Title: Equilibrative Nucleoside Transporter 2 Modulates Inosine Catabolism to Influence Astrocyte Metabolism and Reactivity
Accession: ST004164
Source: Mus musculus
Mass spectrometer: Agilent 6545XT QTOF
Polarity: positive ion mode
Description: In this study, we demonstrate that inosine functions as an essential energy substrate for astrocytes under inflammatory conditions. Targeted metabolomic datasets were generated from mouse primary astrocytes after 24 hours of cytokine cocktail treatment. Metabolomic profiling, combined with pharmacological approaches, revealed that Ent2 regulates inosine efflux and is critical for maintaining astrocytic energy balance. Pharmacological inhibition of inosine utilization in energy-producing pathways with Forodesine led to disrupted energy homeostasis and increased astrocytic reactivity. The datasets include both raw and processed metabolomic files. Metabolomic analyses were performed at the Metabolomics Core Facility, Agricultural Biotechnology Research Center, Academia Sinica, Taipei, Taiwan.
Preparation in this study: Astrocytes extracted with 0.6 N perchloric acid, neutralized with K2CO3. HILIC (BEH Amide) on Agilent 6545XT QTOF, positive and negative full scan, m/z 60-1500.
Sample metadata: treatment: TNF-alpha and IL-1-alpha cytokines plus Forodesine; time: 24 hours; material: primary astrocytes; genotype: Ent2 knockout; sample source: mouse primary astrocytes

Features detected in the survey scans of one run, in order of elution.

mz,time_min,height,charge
125.060,6.50,3.2e2,-
181.123,6.50,3.0e2,-
165.054,6.52,3.2e2,-
155.107,6.52,2.6e2,-
225.131,6.53,6.2e2,-
140.056,6.53,4.7e2,-
250.987,6.53,3.5e2,-
123.116,6.53,2.8e2,-
164.929,6.54,3.0e2,-
210.196,6.55,3.2e2,-
85.065,6.57,2.8e2,-
243.143,6.58,9.9e2,-
113.046,6.58,4.7e2,-
200.094,6.58,4.6e2,-
180.998,6.58,3.7e2,-
171.149,6.58,1.1e3,-
141.091,6.58,2.9e2,-
427.376,6.58,2.6e2,-
484.276,6.59,1.5e3,1
100.076,6.59,7.1e2,-
154.085,6.60,2.7e2,-
156.149,6.62,4.4e2,-
240.170,6.62,4.4e2,-
129.102,6.63,6.9e2,-
176.875,6.63,4.0e2,-
165.054,6.63,3.1e2,-
147.113,6.64,9.2e2,-
103.086,6.64,5.3e2,-
123.055,6.64,3.9e2,-
107.086,6.64,3.4e2,-
152.070,6.65,4.2e2,-
119.087,6.65,3.2e2,-
111.080,6.66,5.6e2,-
359.123,6.66,2.9e2,-
139.075,6.67,4.6e2,-
79.054,6.68,4.6e2,-
218.859,6.68,4.3e2,-
132.076,6.70,5.0e2,-
113.114,6.70,3.1e2,-
180.998,6.71,3.0e2,-
434.261,6.72,4.5e2,-
143.117,6.73,3.4e2,-
128.126,6.73,3.2e2,-
55.054,6.74,5.9e2,-
164.929,6.75,3.4e2,-
111.044,6.75,3.2e2,-
112.076,6.75,3.1e2,-
152.070,6.75,2.6e2,-
210.196,6.76,3.2e2,-
125.096,6.76,3.0e2,-
90.111,6.77,3.6e2,-
251.982,6.78,4.0e2,-
155.107,6.78,2.6e2,-
122.096,6.78,4.0e2,-
140.126,6.80,3.9e2,-
119.087,6.80,2.6e2,-
111.080,6.83,6.7e2,-
156.147,6.83,4.2e2,-
227.186,6.84,4.3e2,-
143.117,6.84,3.3e2,-
124.076,6.84,3.0e2,-
108.080,6.85,3.4e2,-
205.035,6.85,2.7e2,-
244.147,6.86,7.1e2,-
100.075,6.87,1.4e3,-
325.160,6.87,5.4e2,-
137.097,6.87,3.9e2,-
117.102,6.88,1.1e3,-
198.196,6.88,7.4e2,-
310.186,6.88,4.2e2,-
230.132,6.89,5.0e2,-
111.044,6.89,2.4e2,-
142.032,6.90,7.0e2,-
291.184,6.90,6.5e2,-
113.115,6.91,3.9e2,-
181.123,6.92,3.5e2,-
203.223,6.93,7.9e2,-
199.133,6.93,2.6e2,-
130.097,6.93,2.5e2,-
187.143,6.94,5.6e2,-
165.054,6.94,3.8e2,-
172.181,6.94,2.4e2,-
119.087,6.95,4.3e2,-
205.035,6.95,2.9e2,-
139.075,6.96,4.6e2,-
137.097,6.96,3.6e2,-
124.076,6.97,4.3e2,-
195.138,6.97,3.3e2,-
82.065,6.99,1.0e3,-
110.096,6.99,1.0e3,-
140.126,6.99,3.0e2,-
90.110,7.00,4.1e2,-
112.076,7.01,3.2e2,-
141.091,7.01,3.1e2,-
725.004,7.02,3.8e2,3
108.080,7.02,3.3e2,-
129.102,7.03,3.8e2,-
122.096,7.03,3.6e2,-
142.142,7.04,4.6e2,-
138.066,7.05,5.5e2,-
251.982,7.05,3.6e2,-
425.362,7.05,2.9e2,-
132.076,7.06,3.5e2,-
156.146,7.06,3.2e2,-
137.097,7.06,2.9e2,-
147.169,7.07,4.7e2,-
195.138,7.07,3.4e2,-
160.901,7.08,1.1e3,-
125.071,7.08,4.0e2,-
123.055,7.09,3.4e2,-
130.159,7.10,5.5e2,-
158.118,7.11,4.6e2,-
122.096,7.13,3.2e2,-
194.117,7.13,8.7e2,-
239.114,7.13,4.9e2,-
183.102,7.13,3.6e2,-
299.189,7.15,4.0e2,-
152.070,7.15,3.8e2,-
212.095,7.15,2.8e2,-
182.081,7.15,2.7e2,-
130.142,7.16,6.0e2,-
111.080,7.16,5.6e2,-
155.070,7.17,4.4e2,-
128.126,7.17,4.0e2,-
111.044,7.18,3.5e2,-
108.080,7.18,3.2e2,-
119.088,7.18,2.8e2,-
141.091,7.19,2.6e2,-
726.507,7.20,6.2e2,-
128.070,7.20,4.2e2,-
635.690,7.20,4.1e2,-
205.034,7.21,3.8e2,-
123.117,7.21,3.4e2,-
726.651,7.22,5.7e2,-
726.366,7.22,5.4e2,-
109.064,7.22,5.1e2,-
847.257,7.22,4.0e2,-
121.040,7.23,2.3e2,-
726.220,7.23,6.2e2,-
142.142,7.23,3.9e2,-
122.096,7.25,3.1e2,-
112.076,7.25,2.8e2,-
425.361,7.25,2.7e2,-
195.138,7.26,2.7e2,-
123.055,7.27,3.0e2,-
359.123,7.28,3.4e2,-
111.080,7.29,5.9e2,-
130.086,7.29,3.7e2,-
125.060,7.29,3.3e2,-
159.168,7.31,1.1e3,-
232.164,7.31,3.8e2,-
156.961,7.32,2.4e2,-
100.076,7.33,3.8e2,-
119.087,7.33,3.1e2,-
105.954,7.33,3.1e2,-
104.071,7.34,9.5e2,-
129.102,7.34,3.7e2,-
137.096,7.35,4.0e2,-
195.122,7.35,3.6e2,-
216.226,7.36,1.0e3,-
128.126,7.37,3.3e2,-
212.094,7.37,3.2e2,-
132.076,7.38,3.5e2,-
143.154,7.38,4.6e2,-
91.054,7.41,5.1e2,-
140.126,7.41,3.8e2,-
250.986,7.43,3.4e2,-
425.361,7.43,2.7e2,-
617.948,7.44,8.6e2,-
706.369,7.44,6.1e2,-
988.310,7.44,4.9e2,-
823.426,7.44,4.7e2,3
706.513,7.44,4.3e2,-
987.910,7.44,2.7e2,-
618.074,7.45,9.6e2,-
706.226,7.45,8.3e2,-
705.940,7.45,6.9e2,-
618.198,7.45,6.9e2,-
823.594,7.45,5.7e2,3
988.510,7.45,3.3e2,-
706.084,7.46,9.3e2,-
988.108,7.46,4.3e2,-
437.097,7.48,5.0e2,-
121.064,7.48,3.3e2,-
195.138,7.48,2.9e2,-
153.091,7.49,4.2e2,-
111.080,7.50,6.3e2,-
112.076,7.51,3.7e2,-
201.102,7.52,1.1e3,-
122.096,7.52,3.0e2,-
125.071,7.53,4.3e2,-
132.076,7.53,4.0e2,-
128.126,7.54,3.1e2,-
129.101,7.55,2.7e2,-
210.196,7.56,3.1e2,-
91.054,7.57,4.6e2,-
482.270,7.58,1.3e3,-
152.070,7.58,3.9e2,-
82.914,7.58,5.4e2,-
375.097,7.58,4.0e2,-
716.217,7.60,7.1e2,-
627.065,7.60,3.4e2,-
1001.094,7.61,1.3e3,1
624.317,7.61,1.2e3,-
713.505,7.61,1.1e3,-
721.361,7.61,1.1e3,-
1005.695,7.61,9.3e2,-
841.084,7.61,9.2e2,3
1000.895,7.61,8.4e2,-
736.070,7.61,8.2e2,-
845.082,7.61,7.5e2,3
715.355,7.61,6.6e2,-
862.748,7.61,5.6e2,-
838.081,7.61,5.5e2,-
626.941,7.61,5.2e2,-
1013.495,7.61,5.0e2,1
1247.123,7.61,5.0e2,2
1005.293,7.61,4.9e2,1
715.791,7.61,4.6e2,-
858.081,7.61,4.5e2,-
1029.494,7.61,4.3e2,-
730.793,7.61,4.3e2,-
1035.094,7.61,4.1e2,-
1013.298,7.61,3.7e2,-
258.110,7.61,3.7e2,-
718.643,7.61,3.6e2,-
1246.872,7.61,3.3e2,2
1034.892,7.61,3.3e2,-
838.414,7.61,3.3e2,-
1241.626,7.62,1.6e3,-
721.075,7.62,1.4e3,-
858.413,7.62,1.4e3,3
1001.495,7.62,1.3e3,1
1241.374,7.62,1.3e3,2
1242.127,7.62,1.2e3,-
1002.297,7.62,1.2e3,-
1030.092,7.62,1.2e3,-
1001.294,7.62,1.1e3,-
1001.695,7.62,1.1e3,1
715.500,7.62,1.0e3,1
858.246,7.62,9.9e2,3
716.074,7.62,9.7e2,-
621.945,7.62,9.7e2,-
713.648,7.62,9.5e2,-
721.503,7.62,9.5e2,-
1005.494,7.62,9.4e2,-
720.931,7.62,9.1e2,-
1001.897,7.62,8.7e2,-
840.917,7.62,8.4e2,3
831.416,7.62,8.4e2,-
716.361,7.62,8.4e2,-
715.211,7.62,8.3e2,-
736.215,7.62,8.3e2,-
735.784,7.62,8.3e2,-
724.933,7.62,8.0e2,-
1029.894,7.62,8.0e2,-
715.644,7.62,7.9e2,-
1030.294,7.62,7.6e2,-
735.928,7.62,7.6e2,-
724.646,7.62,7.6e2,-
834.415,7.62,7.6e2,3
1029.693,7.62,7.5e2,-
712.787,7.62,6.7e2,-
715.933,7.62,6.1e2,-
724.504,7.62,6.0e2,-
871.577,7.62,5.8e2,-
1241.123,7.62,5.6e2,-
834.247,7.62,5.5e2,3
1014.297,7.62,5.4e2,-
724.361,7.62,5.3e2,-
1009.097,7.62,5.3e2,-
724.214,7.62,5.2e2,-
736.356,7.62,4.9e2,-
1013.897,7.62,4.9e2,-
1030.493,7.62,4.8e2,-
844.916,7.62,4.8e2,3
1009.501,7.62,4.6e2,-
730.937,7.62,4.5e2,-
862.583,7.62,4.5e2,3
720.786,7.62,4.4e2,-
1034.694,7.62,4.3e2,-
725.074,7.62,4.2e2,-
1009.298,7.62,4.1e2,-
727.365,7.62,3.9e2,-
1000.694,7.62,3.7e2,-
837.911,7.62,3.6e2,3
1034.490,7.62,3.6e2,-
721.217,7.63,1.5e3,-
623.941,7.63,1.2e3,2
626.814,7.63,7.4e2,-
1005.894,7.63,6.4e2,-
713.792,7.63,6.2e2,-
624.567,7.63,5.8e2,-
623.816,7.63,5.6e2,-
1013.695,7.63,4.6e2,-
727.224,7.63,4.3e2,-
721.648,7.63,4.2e2,-
735.643,7.63,3.1e2,-
857.574,7.63,5.2e2,-
716.644,7.64,3.5e2,-
109.065,7.65,4.1e2,-
90.110,7.65,3.6e2,-
122.096,7.68,3.4e2,-
73.085,7.68,4.7e2,-
183.102,7.69,3.4e2,-
79.054,7.70,4.4e2,-
141.091,7.70,3.2e2,-
116.071,7.71,3.3e2,-
140.126,7.71,2.9e2,-
111.044,7.72,3.6e2,-
156.148,7.72,3.4e2,-
251.982,7.72,2.9e2,-
132.077,7.72,2.8e2,-
712.505,7.72,9.2e2,-
200.094,7.72,4.3e2,-
182.081,7.72,3.0e2,-
712.077,7.73,1.0e3,-
830.755,7.73,7.1e2,-
831.088,7.73,5.1e2,-
712.792,7.73,4.3e2,-
830.588,7.73,4.2e2,3
129.102,7.73,4.0e2,-
623.570,7.73,3.7e2,-
712.649,7.74,8.2e2,-
623.317,7.74,6.0e2,-
623.444,7.75,6.2e2,-
138.066,7.75,5.5e2,-
152.070,7.75,2.9e2,-
779.793,7.76,3.9e2,-
421.328,7.77,3.2e2,-
250.987,7.78,4.4e2,-
155.070,7.78,3.8e2,-
137.097,7.82,4.5e2,-
147.169,7.83,3.6e2,-
124.076,7.84,3.3e2,-
100.076,7.85,3.1e2,-
251.982,7.86,3.4e2,-
132.076,7.86,3.3e2,-
116.071,7.86,3.3e2,-
136.062,7.87,4.5e2,-
152.070,7.88,3.6e2,-
111.044,7.89,2.9e2,-
165.054,7.90,3.3e2,-
421.328,7.90,3.3e2,-
320.873,7.90,3.1e2,-
857.170,7.91,4.0e2,-
105.953,7.92,2.6e2,-
1071.959,7.92,2.5e2,-
111.080,7.93,6.3e2,-
200.094,7.93,3.7e2,-
183.102,7.93,3.0e2,-
1071.211,7.94,3.8e2,-
172.181,7.94,3.3e2,-
182.081,7.94,2.9e2,-
108.080,7.96,2.5e2,-
112.076,7.97,3.3e2,-
1071.710,7.97,6.5e2,-
781.700,7.97,6.4e2,-
122.096,7.98,3.6e2,-
156.961,7.98,2.8e2,-
714.560,7.99,9.9e2,-
83.050,7.99,2.9e2,-
140.126,7.99,2.9e2,-
857.270,8.00,7.8e2,-
953.189,8.00,3.3e2,-
156.148,8.00,3.3e2,-
714.644,8.01,1.2e3,-
857.471,8.01,1.1e3,-
955.075,8.01,5.9e2,-
1071.961,8.01,3.7e2,-
954.851,8.02,5.7e2,-
714.393,8.02,4.1e2,-
129.101,8.02,3.6e2,-
138.951,8.02,3.2e2,-
375.097,8.02,2.8e2,-
116.071,8.02,2.6e2,-
779.884,8.02,8.5e2,-
859.571,8.02,3.2e2,-
779.975,8.03,7.3e2,-
421.328,8.03,3.0e2,-
779.338,8.04,1.2e3,-
714.894,8.04,9.0e2,-
779.245,8.04,7.4e2,-
779.429,8.05,1.5e3,-
1071.836,8.05,5.4e2,-
955.407,8.05,3.7e2,-
952.410,8.06,1.6e3,3
857.571,8.07,9.5e2,-
781.517,8.07,6.0e2,-
716.643,8.07,3.4e2,-
90.110,8.07,3.2e2,-
111.044,8.07,3.2e2,-
121.040,8.07,3.1e2,-
952.856,8.08,1.2e3,-
109.064,8.08,5.2e2,-
781.426,8.08,4.6e2,-
1071.208,8.08,4.2e2,-
99.099,8.08,3.6e2,-
954.741,8.08,3.3e2,-
320.872,8.08,2.9e2,-
